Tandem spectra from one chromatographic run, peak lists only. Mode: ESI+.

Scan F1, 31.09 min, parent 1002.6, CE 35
984.6 30
983.8 13
966.4 10
913.5 100
896.5 6
895.5 62
877.5 39
814.5 20
800.4 48
796.5 18
783.3 6
782.4 38
778.4 7
767.3 6
764.5 22
701.4 7
697.4 9
683.2 8

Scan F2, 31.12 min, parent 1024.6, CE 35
1007.6 9
1006.7 100
1005.9 21
1005.1 11
994.5 20
993.4 9
988.8 12
980.7 71
963.4 10
962.5 17
953.8 80
936.4 10
935.4 41
909.5 13
907.6 68
840.7 11
822.5 12
723.3 24

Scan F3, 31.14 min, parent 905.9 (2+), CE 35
1018.5 15
1000.4 16
889.6 20
888.5 51
887.6 100
886.9 14
877.2 12
875.9 12
875.3 11
871.4 11
869.4 21
851.4 10
793.5 14
792.5 56
791.8 28
705.4 33
503.4 26
303.2 12

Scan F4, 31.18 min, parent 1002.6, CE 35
984.5 35
913.5 100
895.4 61
887.8 6
878.4 6
877.4 31
814.4 20
800.5 39
796.3 15
790.3 6
785.3 6
782.4 28
778.4 8
764.3 16
749.3 7
729.5 6
665.4 6
597.5 6

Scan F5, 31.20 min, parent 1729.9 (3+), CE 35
1994.7 56
1791.2 61
1711.1 41
1709.1 28
1707.0 30
1699.7 100
1696.3 15
1685.6 28
1616.7 42
1574.9 32
1543.0 20
1481.3 27
1426.5 31
1361.4 25
1059.2 22
949.8 20
904.1 17
891.7 25

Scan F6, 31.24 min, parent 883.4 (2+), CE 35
1284.8 16
912.5 12
873.4 12
868.7 17
866.4 16
865.4 100
864.6 96
861.4 19
859.4 17
855.2 12
852.1 11
844.8 12
839.5 11
836.7 16
769.0 16
766.4 23
765.4 19
637.4 21

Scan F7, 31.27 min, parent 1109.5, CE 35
1092.6 20
1091.8 60
1090.8 100
1078.4 19
1073.7 33
1072.6 14
1060.0 26
1000.5 14
994.6 46
963.3 11
935.5 11
890.9 13
864.6 11
838.5 11
794.6 21
723.3 25
720.5 11
537.4 30

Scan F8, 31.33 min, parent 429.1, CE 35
428.8 11
412.0 12
411.0 100
410.2 36
409.2 11
401.3 8
400.2 6
393.1 12
385.1 12
384.2 9
383.2 7
374.7 10
367.8 5
358.7 7
356.8 5
341.0 96
334.9 13
314.9 7

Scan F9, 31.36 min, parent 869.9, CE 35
860.5 11
853.1 27
852.2 52
851.2 100
849.7 15
847.1 12
845.3 11
842.7 10
839.5 12
837.9 11
834.1 15
833.3 19
825.7 20
824.7 12
823.3 22
807.4 11
755.2 35
503.4 14

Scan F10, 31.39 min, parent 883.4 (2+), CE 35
1227.8 15
1113.7 15
999.6 17
866.2 28
865.4 100
864.7 100
864.1 25
853.3 21
851.2 17
847.1 22
836.7 21
823.3 16
769.0 27
766.5 25
765.6 28
762.5 18
757.8 15
637.3 27

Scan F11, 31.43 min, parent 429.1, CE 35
428.8 8
412.1 9
410.8 100
409.0 4
401.2 6
400.2 5
393.2 9
388.1 6
385.1 10
384.4 4
374.9 5
368.0 4
359.0 7
358.3 6
341.0 81
334.9 10
324.9 3
315.1 4

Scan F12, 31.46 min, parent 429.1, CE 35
428.9 8
412.0 10
410.9 100
410.0 9
409.0 6
400.6 9
392.9 7
391.0 6
388.1 6
387.4 4
385.2 6
384.3 6
375.1 5
358.1 6
356.8 4
341.0 83
335.0 10
314.9 5

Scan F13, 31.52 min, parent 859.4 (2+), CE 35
1196.6 27
1162.6 24
1033.6 41
978.3 21
977.4 21
905.5 78
850.0 48
842.0 76
841.2 84
840.5 81
829.3 23
823.5 28
795.5 28
744.6 29
706.5 29
705.5 100
539.5 34
503.3 33

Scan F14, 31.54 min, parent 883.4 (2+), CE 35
1284.4 13
912.8 11
865.8 46
864.8 100
852.7 22
847.9 9
847.0 19
843.9 11
836.7 17
820.2 17
818.5 9
768.9 25
766.3 24
765.3 15
757.7 14
723.0 15
708.5 10
637.4 14

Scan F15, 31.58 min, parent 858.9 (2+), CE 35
1196.7 22
1161.7 23
1033.4 34
905.6 32
850.2 36
841.6 89
840.7 100
839.9 33
830.3 20
823.1 20
818.1 34
812.5 23
798.4 21
795.5 21
705.4 76
539.5 20
538.7 22
503.4 23

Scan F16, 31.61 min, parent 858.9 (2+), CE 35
1196.8 19
1161.6 11
1033.5 15
905.5 28
850.1 19
842.3 17
841.1 100
840.2 47
838.4 14
836.3 15
828.2 11
818.5 11
814.3 10
812.5 16
744.9 21
705.3 63
618.5 24
503.3 25

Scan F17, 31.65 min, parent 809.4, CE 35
792.4 21
791.7 40
790.8 100
781.3 14
778.2 14
773.7 18
772.8 24
764.9 18
763.1 13
745.6 14
737.5 47
715.9 14
711.6 29
710.4 21
695.9 34
694.9 51
673.5 20
595.4 27

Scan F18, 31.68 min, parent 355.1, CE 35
339.1 6
338.0 4
337.0 35
336.3 10
335.0 4
311.1 6
284.8 15
267.0 100

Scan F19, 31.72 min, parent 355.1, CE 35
339.2 6
337.9 5
337.0 35
336.3 8
327.0 4
325.1 4
318.9 4
311.0 5
284.9 10
267.1 100

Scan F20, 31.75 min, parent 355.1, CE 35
354.9 3
339.2 5
338.1 3
337.1 32
336.4 16
325.0 3
310.9 6
284.8 12
267.1 100

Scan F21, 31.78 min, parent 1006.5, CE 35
989.6 15
988.5 19
987.7 18
971.4 7
891.7 10
874.7 8
856.4 30
838.5 46
820.4 100
803.4 11
743.2 7
688.3 15
674.3 11
670.5 15
656.3 31
557.2 10
488.2 10
389.1 13

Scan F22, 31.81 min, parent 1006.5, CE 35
988.5 14
987.6 6
970.3 6
874.3 6
856.5 24
838.4 42
820.4 100
803.5 6
725.6 11
724.9 6
688.3 11
674.3 10
670.3 9
656.4 39
575.4 7
557.2 8
488.3 14
389.2 11

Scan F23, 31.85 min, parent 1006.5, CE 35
989.3 9
988.4 13
987.6 10
874.5 11
856.6 20
838.3 46
820.3 100
803.4 8
743.0 5
725.4 16
688.3 14
674.4 10
670.4 18
656.3 42
575.3 7
557.1 7
488.2 9
389.3 9

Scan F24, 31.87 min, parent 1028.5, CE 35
1011.7 100
1011.0 25
1009.7 6
998.4 4
983.8 3
939.5 4
914.6 6
913.6 3
896.4 8
868.6 8

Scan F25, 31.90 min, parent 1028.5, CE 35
1011.6 100
1010.6 9
1009.7 3
998.5 3
939.5 4
914.0 6
868.5 6

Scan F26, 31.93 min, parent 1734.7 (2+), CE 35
1975.7 85
1943.7 100
1711.7 47
1704.1 22
1703.1 21
1690.9 60
1637.6 31
1616.7 29
1610.7 20
1552.0 38
1442.5 51
1437.9 67
1408.6 68
1370.9 56
1230.6 30
988.4 21
877.7 16
679.5 14

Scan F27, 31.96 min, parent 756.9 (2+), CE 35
1188.7 13
1187.6 24
1089.7 25
1088.7 57
1002.7 12
1001.6 19
901.6 21
900.6 54
747.5 16
739.0 100
738.2 69
720.3 22
710.2 15
707.3 58
698.3 17
696.9 12
649.3 20
643.1 24

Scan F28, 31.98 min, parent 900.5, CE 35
884.6 10
883.5 18
882.5 100
881.8 37
881.1 14
880.0 11
875.9 9
872.0 7
868.9 14
864.1 22
861.7 8
856.5 32
840.7 11
837.9 8
836.2 7
814.1 7
785.9 25
522.4 12

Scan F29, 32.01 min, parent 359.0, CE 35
359.2 3
342.0 5
340.9 100
338.9 5
331.1 6
330.2 3
326.9 5
322.9 5
317.9 4
315.0 8
313.1 3
278.8 3
270.0 5
269.0 3

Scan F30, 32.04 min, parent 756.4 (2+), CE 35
1089.6 16
1088.8 38
1001.7 18
901.6 14
900.5 39
738.8 57
737.8 100
735.7 18
719.9 31
717.9 13
711.1 17
709.9 16
707.1 42
698.2 15
696.9 16
649.4 16
642.0 37
641.3 22

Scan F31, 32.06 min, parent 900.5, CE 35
885.9 9
883.4 14
882.7 100
881.9 65
881.0 11
876.7 9
871.7 8
870.2 8
864.7 24
863.8 37
860.8 11
856.5 19
854.9 10
852.0 10
786.9 12
785.7 25
763.8 10
540.3 9

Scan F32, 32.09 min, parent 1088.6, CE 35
1071.7 18
1070.6 100
1069.9 45
1064.8 14
1058.5 29
1054.6 10
1052.8 16
1051.5 18
1044.6 67
1042.2 12
1026.7 22
1025.1 13
1016.6 9
1012.5 10
992.9 10
985.5 9
973.9 13
421.4 9

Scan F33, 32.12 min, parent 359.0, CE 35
358.9 9
342.1 8
341.1 100
340.5 60
338.8 6
330.3 4
327.1 5
322.9 6
316.2 4
315.0 9
313.1 4
274.2 4
270.0 7
268.9 4
265.0 9
253.2 7
243.2 5
229.2 6

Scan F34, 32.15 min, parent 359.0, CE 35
358.9 10
342.0 9
341.0 100
340.3 24
339.1 7
331.1 6
330.2 4
326.9 4
323.1 7
317.5 7
315.1 12
313.1 3
274.2 4
270.1 7
269.0 6
265.0 5
244.7 4

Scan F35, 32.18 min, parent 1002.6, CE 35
984.5 90
983.5 32
972.4 10
966.0 26
958.7 18
957.6 36
953.9 11
948.0 22
913.6 100
895.5 32
887.7 20
877.5 44
814.5 12
800.5 42
796.4 17
782.4 29
764.3 11
683.6 13

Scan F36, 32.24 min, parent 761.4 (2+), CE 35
1375.7 10
1162.8 12
1031.8 20
918.6 18
751.7 12
744.0 43
742.9 100
742.2 23
741.1 23
724.8 34
722.9 11
714.8 13
688.6 17
685.2 9
678.5 37
646.9 37
624.8 20
616.1 12

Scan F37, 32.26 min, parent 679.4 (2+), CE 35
661.9 30
661.1 100
660.5 53
658.8 18
649.3 17
646.7 10
643.0 37
636.0 14
635.1 18
632.8 11
619.8 15
616.5 11
602.7 12
585.8 12
584.8 19
565.0 39
542.9 12
464.4 12

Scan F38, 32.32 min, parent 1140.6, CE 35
1125.0 11
1123.5 21
1122.7 57
1121.7 37
1119.8 7
1115.9 13
1094.8 9
1077.4 10
1028.3 8
993.5 14
862.5 8
853.5 18
758.5 100
572.5 93
569.0 10
555.4 11
442.2 7
407.4 7

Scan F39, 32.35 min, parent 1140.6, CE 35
1126.5 5
1124.7 5
1123.7 38
1122.7 26
1120.2 8
1119.4 7
1095.6 5
1087.2 6
1049.3 5
1026.8 7
759.6 32
758.4 79
741.6 15
670.5 7
573.5 22
572.4 100
569.3 8
555.4 8

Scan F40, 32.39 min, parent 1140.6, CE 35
1123.6 21
1122.7 20
1121.8 16
1118.5 7
1110.3 10
1096.3 8
1076.7 6
1025.9 9
1025.1 14
853.2 11
758.5 100
687.6 4
572.4 92
569.2 8
554.2 4
551.1 5
511.4 5
442.0 4

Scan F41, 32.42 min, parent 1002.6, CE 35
986.9 26
984.8 88
984.0 90
983.2 26
967.1 27
965.5 26
958.6 40
957.6 85
913.5 100
895.9 20
895.2 61
887.9 26
877.4 31
870.6 23
860.5 21
814.3 31
800.5 49
782.3 27

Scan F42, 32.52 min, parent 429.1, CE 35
428.9 6
412.0 11
411.0 100
410.3 48
408.9 10
401.6 5
393.0 12
388.0 5
385.2 10
384.3 5
383.1 5
374.9 7
371.2 5
369.0 6
358.5 13
341.1 87
340.5 5
335.0 14

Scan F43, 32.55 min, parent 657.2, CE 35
648.6 6
647.6 11
639.1 100
638.1 16
636.9 11
621.3 7
620.7 17
619.0 12
613.1 10
612.1 5
597.9 5
594.8 5
593.5 5
563.8 6
562.7 11
543.1 14
521.2 11
366.1 8

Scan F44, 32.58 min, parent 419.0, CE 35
419.0 10
401.9 9
401.0 100
400.2 35
399.0 8
398.3 6
391.0 8
390.2 6
389.2 6
383.2 8
382.2 6
377.9 5
375.0 16
373.9 6
372.7 8
330.2 6
325.1 11
262.3 7

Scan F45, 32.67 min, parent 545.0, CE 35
544.9 7
535.1 8
528.2 8
527.3 50
526.6 100
525.0 10
509.1 16
508.3 9
501.1 15
500.3 10
498.7 6
486.0 9
450.8 22
431.1 13
430.4 9
386.0 6
383.9 30
356.0 87

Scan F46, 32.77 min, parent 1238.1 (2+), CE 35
1764.8 14
1666.7 14
1568.7 21
1567.9 30
1368.8 43
1367.8 100
1367.1 18
1220.4 13
1219.6 24
1210.8 13
1206.0 41
1193.5 10
1182.6 15
1181.6 35
1107.4 25
1089.5 27
1080.4 27
692.5 22

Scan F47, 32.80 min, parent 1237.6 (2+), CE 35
1568.8 21
1567.8 35
1466.8 14
1368.8 32
1367.7 100
1280.7 11
1220.2 12
1205.8 17
1182.7 16
1181.6 33
1107.4 20
1090.4 14
1089.4 20
1080.5 16
1071.6 9
993.5 9
907.5 12
692.4 20

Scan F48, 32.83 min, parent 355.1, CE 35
355.0 4
338.0 4
337.0 37
336.2 9
326.8 6
311.1 3
285.0 12
266.9 100

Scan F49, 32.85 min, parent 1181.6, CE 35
1164.6 26
1163.6 100
1163.0 24
1146.6 14
1145.5 30
1137.8 34
1136.9 11
993.4 17
912.5 12
906.5 9
877.5 21
859.3 16
841.5 13
823.6 11
805.5 11
692.4 39
605.4 12
518.3 10

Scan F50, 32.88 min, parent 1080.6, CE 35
1063.6 25
1062.5 100
1061.6 10
1050.6 9
1045.5 10
1044.5 23
1032.3 9
811.4 9
805.4 9
794.5 10
776.5 19
758.5 15
741.3 10
740.3 15
723.5 10
692.5 28
605.4 10
518.4 9

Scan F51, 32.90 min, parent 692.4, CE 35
675.4 10
674.2 100
657.2 8
656.2 18
577.9 10
546.4 11
528.2 8
518.3 13
511.4 9
510.5 8
493.2 7
459.2 20
442.1 15
441.2 9
424.2 12
404.3 7
388.2 14
305.2 20

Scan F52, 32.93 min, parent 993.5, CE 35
976.7 28
975.7 100
974.9 52
957.5 25
956.8 17
949.6 14
878.9 16
811.5 15
742.5 16
724.4 15
692.4 42
689.3 22
671.4 14
654.4 13
653.3 25
636.4 17
605.3 13
442.1 12

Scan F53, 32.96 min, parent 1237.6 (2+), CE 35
1955.0 10
1568.8 20
1567.8 41
1466.7 14
1368.8 37
1367.8 100
1220.2 12
1205.7 15
1181.6 39
1107.5 26
1090.6 11
1089.5 25
1080.6 18
1071.4 9
993.6 11
907.5 11
906.6 9
692.3 25

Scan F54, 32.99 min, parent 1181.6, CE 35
1164.7 20
1163.6 100
1162.8 22
1145.7 26
1137.6 34
1136.5 11
1119.5 11
993.6 10
930.6 10
895.4 10
877.5 19
842.3 11
841.5 13
806.4 12
805.5 15
692.4 36
605.4 13
518.3 15

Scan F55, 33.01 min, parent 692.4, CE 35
675.2 12
674.2 100
673.1 9
672.0 13
657.1 10
656.2 15
645.7 8
597.9 10
577.9 15
546.3 8
511.2 7
510.2 7
459.2 15
442.2 13
441.3 7
424.2 8
388.2 7
305.1 13

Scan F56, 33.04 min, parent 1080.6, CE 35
1063.6 23
1062.5 100
1059.7 9
1050.4 9
1044.6 19
906.4 13
829.5 9
812.4 11
811.5 8
794.4 8
776.6 11
758.3 11
740.4 17
723.4 15
722.5 14
713.3 9
692.4 29
605.2 12

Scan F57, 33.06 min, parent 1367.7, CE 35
1350.7 39
1349.7 100
1348.9 42
1338.7 20
1331.6 44
1323.6 15
1314.7 17
1286.3 18
1185.5 16
1181.8 18
1134.4 19
1098.7 21
1063.7 26
1010.3 17
928.3 20
692.4 44
658.6 19
640.3 33

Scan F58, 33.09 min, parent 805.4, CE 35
789.8 10
787.6 73
786.7 100
785.0 15
783.0 12
770.5 10
769.6 10
768.8 19
767.1 9
761.4 12
752.0 11
711.9 9
692.1 24
690.9 41
605.3 10
572.3 10
570.5 10
424.3 12

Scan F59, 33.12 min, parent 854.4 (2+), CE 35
1336.6 16
1279.7 18
1133.7 26
1132.6 100
1045.5 54
993.5 14
958.5 72
901.5 24
844.4 18
837.0 29
836.2 65
782.3 36
725.8 30
716.9 14
697.4 68
645.3 16
610.3 39
558.3 27

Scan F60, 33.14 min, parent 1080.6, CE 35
1063.6 16
1062.6 100
1061.7 19
1045.1 16
1044.3 13
1014.8 12
965.8 11
906.6 13
898.5 12
881.3 12
811.4 18
805.6 12
794.4 14
776.5 14
759.5 10
758.4 10
692.5 37
605.5 11

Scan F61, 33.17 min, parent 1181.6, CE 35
1164.6 18
1163.6 100
1162.7 14
1145.6 21
1137.5 19
1133.4 9
1118.6 6
993.4 10
948.7 8
912.2 8
877.5 24
841.2 10
831.2 6
823.4 7
805.4 8
742.2 9
692.4 25
605.4 8

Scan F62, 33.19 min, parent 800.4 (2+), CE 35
1358.8 40
1357.7 74
1245.6 38
1244.6 100
1130.5 40
1016.6 33
1015.6 77
942.5 46
902.6 44
783.6 86
782.9 37
782.0 73
773.4 54
748.8 23
686.0 31
658.4 85
585.4 35
356.2 23

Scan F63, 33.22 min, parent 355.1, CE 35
355.1 3
339.0 3
337.9 4
337.1 33
336.4 13
311.1 3
309.1 3
284.9 13
267.0 100

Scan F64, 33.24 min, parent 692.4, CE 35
682.6 7
675.4 16
674.2 100
673.3 20
671.9 16
670.3 7
655.9 39
653.9 11
649.1 8
648.1 12
646.1 9
632.9 12
598.0 13
578.0 21
555.9 10
459.3 12
442.1 7
305.3 15

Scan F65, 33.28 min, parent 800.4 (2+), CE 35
1358.7 50
1357.6 86
1245.5 40
1244.5 99
1130.5 34
1126.7 42
1016.4 41
1015.5 59
942.5 53
902.5 63
784.1 41
783.3 79
782.2 77
781.6 48
773.4 85
763.8 34
685.9 40
658.4 100

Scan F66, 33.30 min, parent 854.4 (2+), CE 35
1133.5 43
1132.5 100
1046.6 30
1045.5 63
959.5 28
958.4 73
901.5 35
837.3 40
836.5 87
835.8 29
827.6 24
782.6 56
726.1 42
698.4 21
697.4 85
645.3 26
610.5 41
558.4 27

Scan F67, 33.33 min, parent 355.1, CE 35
354.9 3
339.2 4
337.1 33
336.3 11
319.0 4
311.1 6
284.9 14
267.0 100

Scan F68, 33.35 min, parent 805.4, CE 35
788.5 16
787.4 100
786.7 48
785.9 10
784.6 19
782.6 9
769.2 34
761.0 12
758.8 12
745.6 15
743.1 9
720.4 18
719.5 38
718.8 18
711.9 12
692.1 16
690.9 24
669.1 16

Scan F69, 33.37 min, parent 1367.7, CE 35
1349.6 100
1348.5 63
1341.4 32
1338.4 19
1337.7 19
1331.6 45
1322.9 24
1319.7 18
1310.6 18
1308.5 19
1181.3 63
1149.4 21
1080.8 21
1009.7 20
692.4 47
658.3 24
604.9 22
527.2 22

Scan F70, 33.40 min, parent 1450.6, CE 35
1433.7 37
1432.9 100
1431.9 26
1429.6 12
1427.2 27
1420.7 42
1415.8 32
1414.7 38
1406.8 13
1405.6 11
1402.8 25
1392.8 9
1389.0 9
1377.1 11
1363.7 11
1336.8 15
904.5 7
659.6 15

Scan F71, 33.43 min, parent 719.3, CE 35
702.4 6
701.4 23
700.8 12
691.3 100
689.5 14
683.1 5
674.5 3
673.3 8
648.4 13
610.4 4
604.9 6
582.9 3
517.3 3

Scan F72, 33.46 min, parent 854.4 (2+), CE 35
1133.6 27
1132.5 100
1045.5 53
959.6 31
958.5 51
901.5 26
839.0 26
838.1 21
836.6 65
835.8 85
827.5 25
817.9 34
806.1 21
782.4 26
740.0 29
725.9 44
697.3 70
610.4 53

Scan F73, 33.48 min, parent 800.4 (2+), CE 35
1357.6 20
1245.6 24
1244.5 38
1015.7 20
942.6 26
902.6 21
783.5 30
782.4 100
781.6 32
780.1 13
773.6 15
764.0 32
753.9 15
740.8 25
686.0 35
664.0 18
658.5 28
585.3 15

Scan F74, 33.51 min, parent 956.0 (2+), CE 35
1668.8 55
1667.8 100
1649.8 12
1639.8 10
1568.7 12
1304.7 13
1176.7 11
1175.5 35
1060.6 13
938.5 12
937.6 46
933.6 13
926.2 12
919.7 12
901.7 13
776.0 15
736.3 12
694.3 13

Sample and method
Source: Homo sapiens
MS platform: Thermo LTQ XL
Fraction: gel slice 11
Treatment: exercise on treadmill
Material: sweat
Method: gel loaded with 175ug_Peptide
Run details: chromatography: Reversed phase; Easy-Spray PepMap 50µm x 150µm, 100Å, 2µm
Study: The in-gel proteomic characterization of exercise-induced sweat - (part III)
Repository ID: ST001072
